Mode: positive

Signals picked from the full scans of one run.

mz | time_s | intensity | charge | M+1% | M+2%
505.434 | 1022 | 1.1e2 | - | - | -
699.600 | 1022 | 9.5e1 | - | - | -
512.512 | 1022 | 9.2e1 | - | - | -
539.524 | 1022 | 8.3e1 | - | - | -
553.451 | 1022 | 7.3e1 | - | - | -
471.373 | 1022 | 7.0e1 | - | - | -
448.374 | 1022 | 6.5e1 | - | - | -
788.610 | 1022 | 5.9e1 | - | - | -
704.542 | 1022 | 5.1e1 | - | - | -
543.454 | 1023 | 1.3e2 | - | - | -
507.458 | 1023 | 1.2e2 | - | - | -
547.484 | 1023 | 1.2e2 | - | - | -
479.429 | 1023 | 1.2e2 | - | - | -
684.587 | 1023 | 1.2e2 | - | - | -
517.438 | 1023 | 1.1e2 | - | - | -
449.380 | 1023 | 1.1e2 | - | - | -
698.609 | 1023 | 1.0e2 | - | - | -
466.423 | 1023 | 1.0e2 | - | - | -
407.337 | 1023 | 9.8e1 | - | - | -
322.309 | 1023 | 9.4e1 | - | - | -
250.178 | 1023 | 8.7e1 | - | - | -
226.182 | 1023 | 8.6e1 | - | - | -
541.437 | 1023 | 8.5e1 | - | - | -
649.639 | 1023 | 8.1e1 | - | - | -
554.455 | 1023 | 7.6e1 | - | - | -
433.353 | 1023 | 7.5e1 | - | - | -
747.577 | 1023 | 7.3e1 | - | - | -
920.721 | 1023 | 6.8e1 | - | - | -
497.481 | 1023 | 6.5e1 | - | - | -
921.738 | 1023 | 6.2e1 | - | - | -
175.148 | 1023 | 5.8e1 | - | - | -
661.630 | 1023 | 5.6e1 | - | - | -
772.616 | 1023 | 4.9e1 | - | - | -
534.484 | 1023 | 1.2e2 | - | - | -
465.407 | 1023 | 1.1e2 | - | - | -
545.469 | 1023 | 1.1e2 | - | - | -
591.559 | 1023 | 1.0e2 | - | - | -
406.333 | 1023 | 1.0e2 | - | - | -
641.550 | 1023 | 9.8e1 | - | - | -
696.617 | 1023 | 9.1e1 | - | - | -
384.349 | 1023 | 8.4e1 | - | - | -
712.629 | 1023 | 8.2e1 | - | - | -
680.667 | 1023 | 8.2e1 | - | - | -
660.503 | 1023 | 7.3e1 | - | - | -
193.159 | 1023 | 6.4e1 | - | - | -
352.313 | 1023 | 6.2e1 | - | - | -
434.367 | 1023 | 5.9e1 | - | - | -
511.399 | 1023 | 5.7e1 | - | - | -
597.606 | 1023 | 5.5e1 | - | - | -
922.726 | 1023 | 3.9e1 | - | - | -
642.566 | 1024 | 1.2e2 | - | - | -
503.418 | 1024 | 1.2e2 | - | - | -
584.491 | 1024 | 1.2e2 | - | - | -
447.358 | 1024 | 1.1e2 | - | - | -
464.409 | 1024 | 9.5e1 | - | - | -
481.446 | 1024 | 9.1e1 | - | - | -
544.464 | 1024 | 8.6e1 | - | - | -
407.331 | 1024 | 8.5e1 | - | - | -
697.606 | 1024 | 8.1e1 | - | - | -
683.562 | 1024 | 8.1e1 | - | - | -
693.598 | 1024 | 7.1e1 | - | - | -
502.427 | 1024 | 6.8e1 | - | - | -
713.612 | 1024 | 6.3e1 | - | - | -
211.170 | 1024 | 5.9e1 | - | - | -
457.350 | 1024 | 5.9e1 | - | - | -
472.384 | 1024 | 5.8e1 | - | - | -
431.336 | 1024 | 5.4e1 | - | - | -
738.633 | 1024 | 5.4e1 | - | - | -
484.488 | 1024 | 4.6e1 | - | - | -
568.571 | 1024 | 1.2e2 | - | - | -
441.367 | 1024 | 1.2e2 | - | - | -
491.425 | 1024 | 1.2e2 | - | - | -
478.424 | 1024 | 1.1e2 | - | - | -
492.441 | 1024 | 1.1e2 | - | - | -
650.648 | 1024 | 1.1e2 | - | - | -
463.393 | 1024 | 1.1e2 | - | - | -
380.330 | 1024 | 1.0e2 | - | - | -
597.512 | 1024 | 1.0e2 | - | - | -
423.355 | 1024 | 8.9e1 | - | - | -
476.407 | 1024 | 8.8e1 | - | - | -
490.421 | 1024 | 8.4e1 | - | - | -
511.497 | 1024 | 8.0e1 | - | - | -
460.364 | 1024 | 5.8e1 | - | - | -
613.513 | 1025 | 1.2e2 | - | - | -
515.432 | 1025 | 1.0e2 | - | - | -
499.400 | 1025 | 1.0e2 | - | - | -
489.410 | 1025 | 1.0e2 | - | - | -
674.636 | 1025 | 1.0e2 | - | - | -
746.571 | 1025 | 9.8e1 | - | - | -
476.414 | 1025 | 9.5e1 | - | - | -
453.411 | 1025 | 8.6e1 | - | - | -
502.413 | 1025 | 8.3e1 | - | - | -
658.631 | 1025 | 7.2e1 | - | - | -
405.327 | 1025 | 6.2e1 | - | - | -
421.354 | 1025 | 5.8e1 | - | - | -
717.559 | 1025 | 5.7e1 | - | - | -
716.694 | 1025 | 4.5e1 | - | - | -
195.122 | 1025 | 4.3e1 | - | - | -
585.494 | 1025 | 1.2e2 | - | - | -
613.527 | 1025 | 1.2e2 | - | - | -
479.422 | 1025 | 1.1e2 | - | - | -
540.443 | 1025 | 1.1e2 | - | - | -
561.502 | 1025 | 1.1e2 | - | - | -
541.450 | 1025 | 9.8e1 | - | - | -
415.304 | 1025 | 9.5e1 | - | - | -
726.626 | 1025 | 9.0e1 | - | - | -
435.370 | 1025 | 7.7e1 | - | - | -
429.320 | 1025 | 7.6e1 | - | - | -
460.369 | 1025 | 7.3e1 | - | - | -
411.351 | 1025 | 7.2e1 | - | - | -
448.380 | 1025 | 6.7e1 | - | - | -
674.512 | 1025 | 6.0e1 | - | - | -
354.292 | 1025 | 5.8e1 | - | - | -
745.592 | 1025 | 5.5e1 | - | - | -
444.351 | 1025 | 5.4e1 | - | - | -
355.296 | 1025 | 4.8e1 | - | - | -
611.632 | 1025 | 4.6e1 | - | - | -
570.602 | 1025 | 4.1e1 | - | - | -
251.183 | 1025 | 3.9e1 | - | - | -
456.439 | 1025 | 3.7e1 | - | - | -
327.249 | 1025 | 3.4e1 | - | - | -
626.558 | 1026 | 1.1e2 | - | - | -
568.481 | 1026 | 1.1e2 | - | - | -
558.481 | 1026 | 1.0e2 | - | - | -
599.502 | 1026 | 1.0e2 | - | - | -
381.320 | 1026 | 8.1e1 | - | - | -
710.615 | 1026 | 7.4e1 | - | - | -
790.598 | 1026 | 6.4e1 | - | - | -
713.602 | 1026 | 5.9e1 | - | - | -
553.430 | 1026 | 5.8e1 | - | - | -
377.316 | 1026 | 4.6e1 | - | - | -
621.588 | 1026 | 1.2e2 | - | - | -
664.647 | 1026 | 1.1e2 | - | - | -
504.437 | 1026 | 1.0e2 | - | - | -
616.471 | 1026 | 9.4e1 | - | - | -
638.643 | 1026 | 9.1e1 | - | - | -
450.402 | 1026 | 8.7e1 | - | - | -
696.606 | 1026 | 8.0e1 | - | - | -
577.404 | 1026 | 5.9e1 | - | - | -
420.347 | 1026 | 5.8e1 | - | - | -
511.393 | 1026 | 5.2e1 | - | - | -
832.244 | 1026 | 5.0e1 | - | - | -
412.378 | 1026 | 5.0e1 | - | - | -
369.314 | 1026 | 4.7e1 | - | - | -
527.433 | 1027 | 1.3e2 | - | - | -
519.460 | 1027 | 1.2e2 | - | - | -
657.559 | 1027 | 1.0e2 | - | - | -
699.587 | 1027 | 1.0e2 | - | - | -
467.422 | 1027 | 1.0e2 | - | - | -
525.509 | 1027 | 9.5e1 | - | - | -
595.505 | 1027 | 8.9e1 | - | - | -
435.364 | 1027 | 7.6e1 | - | - | -
102.090 | 1027 | 7.2e1 | - | - | -
409.359 | 1027 | 5.2e1 | - | - | -
769.633 | 1027 | 4.6e1 | - | - | -
427.295 | 1027 | 3.8e1 | - | - | -
834.258 | 1027 | 3.4e1 | - | - | -
591.546 | 1027 | 1.3e2 | - | - | -
598.518 | 1027 | 1.3e2 | - | - | -
551.522 | 1027 | 1.2e2 | - | - | -
461.379 | 1027 | 1.1e2 | - | - | -
678.661 | 1027 | 1.1e2 | - | - | -
544.471 | 1027 | 9.9e1 | - | - | -
664.667 | 1027 | 9.0e1 | - | - | -
674.650 | 1027 | 8.6e1 | - | - | -
429.311 | 1027 | 8.6e1 | - | - | -
486.396 | 1027 | 6.5e1 | - | - | -
611.527 | 1027 | 6.4e1 | - | - | -
413.276 | 1027 | 6.0e1 | - | - | -
661.489 | 1027 | 5.1e1 | - | - | -
670.589 | 1028 | 1.3e2 | - | - | -
273.168 | 1028 | 1.0e2 | - | - | -
633.589 | 1028 | 9.9e1 | - | - | -
516.433 | 1028 | 8.5e1 | - | - | -
313.234 | 1028 | 7.4e1 | - | - | -
702.540 | 1028 | 1.3e2 | - | - | -
589.524 | 1028 | 1.1e2 | - | - | -
491.430 | 1028 | 1.1e2 | - | - | -
554.564 | 1028 | 9.8e1 | - | - | -
439.391 | 1028 | 9.3e1 | - | - | -
422.365 | 1028 | 7.9e1 | - | - | -
474.386 | 1028 | 6.4e1 | - | - | -
711.607 | 1028 | 6.4e1 | - | - | -
722.613 | 1028 | 6.0e1 | - | - | -
624.205 | 1028 | 3.6e1 | - | - | -
518.456 | 1029 | 1.1e2 | - | - | -
509.472 | 1029 | 1.0e2 | - | - | -
712.624 | 1029 | 8.5e1 | - | - | -
425.377 | 1029 | 8.3e1 | - | - | -
688.667 | 1029 | 6.7e1 | - | - | -
368.308 | 1029 | 5.7e1 | - | - | -
291.254 | 1029 | 5.5e1 | - | - | -
472.376 | 1029 | 4.8e1 | - | - | -
523.487 | 1029 | 1.3e2 | - | - | -
627.533 | 1029 | 1.0e2 | - | - | -
481.437 | 1029 | 1.0e2 | - | - | -
443.335 | 1029 | 1.0e2 | - | - | -
530.442 | 1029 | 9.8e1 | - | - | -
463.395 | 1029 | 9.4e1 | - | - | -
540.538 | 1029 | 8.8e1 | - | - | -
